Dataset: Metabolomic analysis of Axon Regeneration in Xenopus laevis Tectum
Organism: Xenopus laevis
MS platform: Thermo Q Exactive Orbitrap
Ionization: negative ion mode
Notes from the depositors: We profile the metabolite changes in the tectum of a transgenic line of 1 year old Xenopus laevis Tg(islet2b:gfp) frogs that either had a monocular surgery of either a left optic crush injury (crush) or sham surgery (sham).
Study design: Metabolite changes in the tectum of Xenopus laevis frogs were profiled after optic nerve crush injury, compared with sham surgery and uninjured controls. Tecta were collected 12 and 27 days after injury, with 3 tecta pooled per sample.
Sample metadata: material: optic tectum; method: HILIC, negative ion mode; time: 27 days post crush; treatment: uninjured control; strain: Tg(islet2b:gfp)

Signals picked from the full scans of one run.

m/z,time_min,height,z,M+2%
126.8800,1.20,6.0e3,-,-
197.7787,1.20,4.1e3,-,-
82.9706,1.21,1.7e4,-,-
102.9556,1.21,4.3e3,-,-
190.9999,1.25,8.9e3,-,-
178.9766,1.27,1.5e4,-,-
68.9944,1.28,3.6e4,-,-
191.8546,1.28,3.6e4,-,-
186.0014,1.28,2.8e4,-,-
180.9725,1.28,2.7e4,-,-
138.8592,1.28,1.8e4,-,-
128.9586,1.28,1.7e4,-,-
115.0026,1.28,8.3e3,-,-
197.9627,1.28,6.2e3,-,-
216.8216,1.28,3.2e3,-,-
186.0014,1.34,1.8e4,-,-
195.8067,1.35,2.0e4,-,-
218.8169,1.39,3.8e4,-,-
241.8990,1.39,3.6e4,-,-
185.8652,1.39,3.4e4,-,-
226.8238,1.39,3.3e4,-,-
197.8123,1.39,2.8e4,-,-
129.9748,1.39,2.3e4,-,-
138.8592,1.39,1.8e4,-,-
137.0082,1.39,1.6e4,-,-
159.8685,1.39,1.1e4,-,-
316.9482,1.39,8.8e3,-,-
102.9557,1.39,8.4e3,-,-
186.8971,1.39,7.9e3,-,-
110.9746,1.39,7.2e3,-,-
124.9830,1.39,7.0e3,-,-
197.9628,1.39,7.0e3,-,-
264.9347,1.39,6.9e3,-,-
196.9466,1.39,6.7e3,-,-
251.8460,1.39,6.0e3,-,-
121.9430,1.39,5.3e3,-,-
173.0844,1.39,5.3e3,-,-
175.9806,1.39,5.0e3,-,-
197.7335,1.39,4.6e3,-,-
228.8209,1.39,3.3e3,-,-
162.9392,1.39,3.2e3,-,-
176.8363,1.39,2.8e3,-,-
206.1126,1.39,2.7e3,-,-
87.7240,1.39,2.6e3,-,-
195.8837,1.39,2.5e3,-,-
197.8030,1.41,2.8e4,-,-
197.8893,1.41,1.1e4,-,-
105.9593,1.41,8.1e3,-,-
220.8343,1.41,6.5e3,-,-
249.8489,1.41,6.2e3,-,-
224.9086,1.41,4.3e3,-,-
234.8557,1.41,3.3e3,-,-
199.8864,1.41,3.3e3,-,-
188.9327,1.41,2.6e3,-,-
199.8351,1.42,3.0e3,-,-
191.8547,1.44,6.1e4,-,-
209.8334,1.44,6.0e4,-,-
203.7986,1.44,4.5e4,-,-
68.9944,1.44,4.1e4,-,-
139.0010,1.44,3.2e4,-,-
146.9651,1.44,3.1e4,-,-
157.8716,1.44,3.0e4,-,-
220.8140,1.44,3.0e4,-,-
158.8459,1.44,2.6e4,-,-
243.8994,1.44,2.2e4,-,-
180.8991,1.44,2.0e4,-,-
199.8000,1.44,1.7e4,-,-
141.8672,1.44,1.7e4,-,-
212.8843,1.44,1.7e4,-,-
159.8779,1.44,1.6e4,-,-
202.8021,1.44,1.4e4,-,-
161.8491,1.44,1.3e4,-,-
159.8686,1.44,1.2e4,-,-
179.8414,1.44,1.2e4,-,-
207.9183,1.44,1.2e4,-,-
161.8750,1.44,8.9e3,-,-
146.9378,1.44,8.3e3,-,-
245.8948,1.44,7.9e3,-,-
213.8828,1.44,7.8e3,-,-
157.8623,1.44,6.3e3,-,-
136.9089,1.44,5.8e3,-,-
245.9474,1.44,5.3e3,-,-
413.6502,1.44,4.8e3,-,-
206.8398,1.44,4.8e3,-,-
199.7755,1.44,4.2e3,-,-
488.0750,1.44,4.0e3,-,-
248.8871,1.44,3.5e3,-,-
177.0125,1.44,3.5e3,-,-
221.8522,1.44,3.4e3,-,-
297.8694,1.44,3.2e3,-,-
240.9021,1.44,3.1e3,-,-
265.8775,1.44,3.1e3,-,-
172.0912,1.44,2.7e3,-,-
137.0347,1.44,2.7e3,-,-
211.0180,1.44,2.6e3,-,-
281.1260,1.44,2.5e3,-,-
188.8943,1.44,2.4e3,-,-
143.8642,1.46,1.0e4,-,-
408.1795,1.46,2.4e3,-,-
197.8352,1.49,4.3e3,-,-
195.8377,1.49,4.0e3,-,-
248.9220,1.49,3.7e3,-,-
502.7145,1.49,3.3e3,-,-
232.7637,1.49,3.3e3,-,-
165.8432,1.49,3.3e3,-,-
122.8930,1.49,2.8e3,-,-
238.9317,1.49,2.7e3,-,-
288.0880,1.49,2.6e3,-,-
352.0729,1.51,1.9e4,-,-
148.9517,1.51,9.5e3,-,-
224.9826,1.51,7.5e3,-,-
91.8757,1.51,2.4e3,-,-
82.9706,1.55,4.7e4,-,-
197.8032,1.55,4.0e4,-,-
137.0082,1.55,3.1e4,-,-
158.8459,1.55,2.5e4,-,-
93.0067,1.55,2.4e4,-,-
82.9529,1.55,1.7e4,-,-
199.8005,1.55,1.6e4,-,-
91.0039,1.55,1.4e4,-,-
102.9556,1.55,1.1e4,-,-
277.1308,1.55,9.1e3,-,-
437.6876,1.55,7.2e3,-,-
384.9359,1.55,5.1e3,-,-
160.0222,1.55,4.7e3,-,-
104.9527,1.55,4.2e3,-,-
339.2002,1.55,4.2e3,-,-
332.9223,1.55,3.9e3,-,-
452.9233,1.55,3.2e3,-,-
118.9297,1.55,3.1e3,-,-
145.9488,1.55,3.0e3,-,-
297.1533,1.55,3.0e3,-,-
231.0710,1.55,2.6e3,-,-
197.8031,1.56,3.2e4,-,-
195.8057,1.56,2.9e4,-,-
185.8652,1.56,2.5e4,-,-
325.1846,1.56,8.1e3,-,-
211.8305,1.56,6.5e3,-,-
275.8244,1.56,4.6e3,-,-
159.8860,1.56,3.0e3,-,-
422.2305,1.58,8.2e3,-,-
199.7982,1.58,6.5e3,-,-
265.8513,1.58,4.5e3,-,-
159.8593,1.58,3.8e3,-,-
234.7614,1.58,3.2e3,-,-
144.9226,1.58,2.8e3,-,-
193.0350,1.58,2.8e3,-,-
87.7275,1.58,2.6e3,-,-
211.9156,1.58,2.4e3,-,-
105.9593,1.60,1.0e4,-,-
136.8610,1.62,5.9e4,-,-
139.0010,1.62,4.7e4,-,-
114.0163,1.62,4.5e4,-,-
259.8164,1.62,3.7e4,-,-
157.8715,1.62,3.7e4,-,-
68.9944,1.62,3.5e4,-,-
158.8459,1.62,3.0e4,-,-
157.8702,1.62,2.1e4,-,-
180.8990,1.62,2.0e4,-,-
200.1189,1.62,1.6e4,-,-
135.9700,1.62,1.4e4,-,-
231.9315,1.62,1.4e4,-,-
159.8686,1.62,1.2e4,-,-
138.0046,1.62,1.2e4,-,-
160.8385,1.62,1.1e4,-,-
173.0844,1.62,1.1e4,-,-
239.7602,1.62,1.0e4,-,-
443.6786,1.62,1.0e4,-,-
381.1604,1.62,9.8e3,-,-
249.0994,1.62,9.1e3,-,-
189.9310,1.62,8.6e3,-,-
161.8750,1.62,8.6e3,-,-
186.8636,1.62,7.9e3,-,-
182.8961,1.62,7.9e3,-,-
258.8191,1.62,7.3e3,-,-
263.1152,1.62,7.1e3,-,-
116.9275,1.62,6.7e3,-,-
256.8220,1.62,6.7e3,-,-
178.8798,1.62,6.6e3,-,-
273.8274,1.62,6.3e3,-,-
181.8367,1.62,5.5e3,-,-
111.0189,1.62,5.5e3,-,-
372.1303,1.62,5.3e3,-,-
174.0940,1.62,5.0e3,-,-
126.8800,1.62,5.0e3,-,-
183.0060,1.62,5.0e3,-,-
261.8134,1.62,4.4e3,-,-
117.0183,1.62,4.3e3,-,-
179.9022,1.62,4.1e3,-,-
133.9908,1.62,4.0e3,-,-
219.8452,1.62,4.0e3,-,-
362.1017,1.62,3.9e3,-,-
445.6757,1.62,3.7e3,-,-
389.1208,1.62,3.4e3,-,-
180.8779,1.62,3.4e3,-,-
189.8647,1.62,3.1e3,-,-
249.9423,1.62,3.0e3,-,-
288.0879,1.62,3.0e3,-,-
309.9585,1.62,2.9e3,-,-
108.9345,1.62,2.6e3,-,-
210.0252,1.62,2.5e3,-,-
116.0206,1.62,2.5e3,-,-
196.8924,1.62,2.5e3,-,-
248.9606,1.63,2.0e4,-,-
191.0000,1.63,1.8e4,-,-
441.6815,1.63,1.8e4,-,-
170.8701,1.63,1.6e4,-,-
439.6845,1.63,1.5e4,-,-
119.9459,1.63,1.3e4,-,-
256.0496,1.63,1.0e4,-,-
172.8672,1.63,1.0e4,-,-
305.9634,1.63,1.0e4,-,-
307.9610,1.63,7.1e3,-,-
253.8269,1.63,5.9e3,-,-
215.8682,1.63,4.8e3,-,-
197.8356,1.63,4.4e3,-,-
506.7080,1.63,4.4e3,-,-
789.5195,1.63,3.8e3,-,-
411.6532,1.63,3.3e3,-,-
87.7287,1.63,2.7e3,-,-
789.5382,1.63,2.7e3,-,-
230.7662,1.70,4.0e3,-,-
172.0829,1.70,3.5e3,-,-
197.8195,1.70,3.2e3,-,-
84.9894,1.72,7.2e3,-,-
157.8715,1.74,3.3e4,-,-
197.8122,1.74,2.3e4,-,-
197.8035,1.74,2.1e4,-,-
195.8158,1.74,2.1e4,-,-
112.9822,1.74,1.1e4,-,-
199.8095,1.74,1.1e4,-,-
197.8136,1.74,1.0e4,-,-
195.8176,1.74,7.5e3,-,-
197.8150,1.74,5.7e3,-,-
241.8990,1.74,4.4e3,-,-
111.0189,1.74,4.2e3,-,-
309.9585,1.74,4.1e3,-,-
183.0060,1.74,4.1e3,-,-
94.9239,1.74,2.5e3,-,-
82.9707,1.76,5.0e4,-,-
107.9927,1.76,4.3e4,-,-
190.9280,1.76,3.0e4,-,-
186.1031,1.76,1.7e4,-,-
441.6816,1.76,1.6e4,-,-
231.9315,1.76,1.3e4,-,-
300.0968,1.76,1.3e4,-,-
305.9635,1.76,1.3e4,-,-
112.9824,1.76,1.1e4,-,-
443.6786,1.76,1.1e4,-,-
102.9556,1.76,1.0e4,-,-
173.0844,1.76,9.5e3,-,-
119.9459,1.76,9.1e3,-,-
307.9608,1.76,9.0e3,-,-
143.8642,1.76,5.1e3,-,-
179.9022,1.76,4.4e3,-,-
197.8164,1.76,4.0e3,-,-
180.8779,1.76,3.7e3,-,-
288.0875,1.76,3.7e3,-,-
118.0135,1.76,3.4e3,-,-
261.8134,1.76,3.3e3,-,-
508.7052,1.76,3.2e3,-,-
87.7266,1.76,2.7e3,-,-
238.8582,1.76,2.4e3,-,-
136.8610,1.77,5.9e4,-,-
259.8164,1.77,3.3e4,-,-
180.9724,1.77,2.8e4,-,-
170.8701,1.77,1.9e4,-,-
129.9748,1.77,1.8e4,-,-
180.8991,1.77,1.7e4,-,-
248.9605,1.77,1.7e4,-,-
199.7999,1.77,1.3e4,-,-
316.9481,1.77,1.1e4,-,-
172.8672,1.77,1.1e4,-,-
141.8671,1.77,8.6e3,-,-
258.8191,1.77,5.3e3,-,-
192.9284,1.77,5.2e3,-,-
197.9627,1.77,5.0e3,-,-
332.9223,1.77,4.9e3,-,-
208.9875,1.77,4.4e3,-,-
384.9358,1.77,4.2e3,-,-
362.1017,1.77,4.0e3,-,-
197.8370,1.77,3.9e3,-,-
186.8636,1.77,3.5e3,-,-
116.9274,1.77,3.3e3,-,-
789.5083,1.77,3.0e3,-,-
144.9909,1.79,1.3e4,-,-
164.8354,1.81,5.5e4,-,-
167.8359,1.81,1.4e4,-,-
105.9593,1.81,1.4e4,-,-
177.8648,1.81,1.2e4,-,-
171.8299,1.81,3.0e3,-,-
227.7936,1.82,8.7e3,-,-
169.8328,1.84,1.2e4,-,-
179.8617,1.84,6.5e3,-,-
246.8049,1.84,5.0e3,-,-
181.8601,1.84,4.3e3,-,-
171.8313,1.84,4.2e3,-,-
200.8713,1.84,3.5e3,-,-
288.0876,1.84,3.2e3,-,-
158.8700,1.86,3.4e3,-,-
157.8715,1.88,3.6e4,-,-
142.8957,1.88,1.7e4,-,-
144.8940,1.88,6.9e3,-,-
139.0010,1.89,5.7e4,-,-
223.7982,1.89,5.2e4,-,-
138.8592,1.89,4.1e4,-,-
225.7955,1.89,3.6e4,-,-
190.9280,1.89,3.6e4,-,-
68.9944,1.89,3.3e4,-,-
164.0041,1.89,2.9e4,-,-
259.8165,1.89,2.8e4,-,-
197.8026,1.89,2.8e4,-,-
148.0065,1.89,2.5e4,-,-
157.8703,1.89,2.3e4,-,-
128.9586,1.89,2.2e4,-,-
186.0015,1.89,2.2e4,-,-
186.1031,1.89,1.9e4,-,-
159.8686,1.89,1.6e4,-,-
248.9606,1.89,1.5e4,-,-
135.9700,1.89,1.5e4,-,-
129.9748,1.89,1.4e4,-,-
172.8672,1.89,1.3e4,-,-
443.6786,1.89,1.1e4,-,-
119.9459,1.89,1.0e4,-,-
161.8491,1.89,9.6e3,-,-
216.8768,1.89,9.0e3,-,-
146.9378,1.89,8.8e3,-,-
163.8462,1.89,8.0e3,-,-
126.8800,1.89,7.6e3,-,-
437.6877,1.89,7.4e3,-,-
181.8368,1.89,7.3e3,-,-
253.8270,1.89,7.2e3,-,-
196.9466,1.89,6.9e3,-,-
179.8413,1.89,6.7e3,-,-
159.8779,1.89,6.7e3,-,-
144.8927,1.89,6.6e3,-,-
141.8671,1.89,6.6e3,-,-
157.8623,1.89,6.3e3,-,-
182.8961,1.89,5.6e3,-,-
244.8068,1.89,5.1e3,-,-
445.6756,1.89,4.8e3,-,-
125.8980,1.89,4.8e3,-,-
504.7114,1.89,4.7e3,-,-
265.8513,1.89,4.5e3,-,-
159.8444,1.89,4.5e3,-,-
258.8192,1.89,4.4e3,-,-
161.8750,1.89,4.4e3,-,-
207.9183,1.89,3.2e3,-,-
87.7293,1.89,3.2e3,-,-
100.9038,1.89,2.9e3,-,-
286.0727,1.89,2.8e3,-,-
125.8719,1.89,2.3e3,-,-
194.8552,1.91,3.1e3,-,-
144.9909,1.93,1.4e4,-,-
173.0844,1.93,9.8e3,-,-
102.9556,1.93,8.7e3,-,-
187.8938,1.93,4.2e3,-,-
156.0559,1.93,3.9e3,-,-
157.8715,1.95,2.5e4,-,-
157.8703,1.95,1.3e4,-,-
152.9246,1.95,4.2e3,-,-
179.8633,1.95,3.2e3,-,-
142.8957,1.96,2.0e4,-,-
82.9529,1.96,1.8e4,-,-
168.9886,1.96,1.4e4,-,-
267.7483,1.96,7.6e3,-,-
125.8992,1.96,6.9e3,-,-
269.7463,1.96,6.4e3,-,-
98.9056,1.96,6.1e3,-,-
265.7502,1.96,5.5e3,-,-
126.9212,1.96,5.3e3,-,-
146.8910,1.96,3.8e3,-,-
139.8960,1.96,2.8e3,-,-
157.8717,2.00,1.6e4,-,-
112.9824,2.00,1.1e4,-,-
135.9700,2.00,1.1e4,-,-
68.9944,2.02,4.3e4,-,-
186.1031,2.02,1.8e4,-,-
144.9909,2.02,1.6e4,-,-
134.0462,2.02,9.3e3,-,-
186.0013,2.03,1.4e4,-,-
148.0064,2.05,1.6e4,-,-
138.0046,2.05,1.6e4,-,-
112.9824,2.05,1.0e4,-,-
80.9155,2.05,9.2e3,-,-
288.0874,2.05,3.7e3,-,-
197.8357,2.05,2.5e3,-,-
204.7910,2.07,1.4e4,-,-
126.9212,2.07,1.3e4,-,-
190.9999,2.09,2.0e4,-,-
194.9881,2.09,1.7e4,-,-
164.0040,2.10,3.7e4,-,-
78.9176,2.10,1.4e4,-,-
91.0029,2.10,1.1e4,-,-
252.0143,2.12,4.5e4,1,96
285.7079,2.12,3.3e4,-,-
222.7646,2.12,3.1e4,-,-
287.7055,2.12,2.9e4,-,-
180.8117,2.12,2.9e4,-,-
206.7890,2.12,2.8e4,-,-
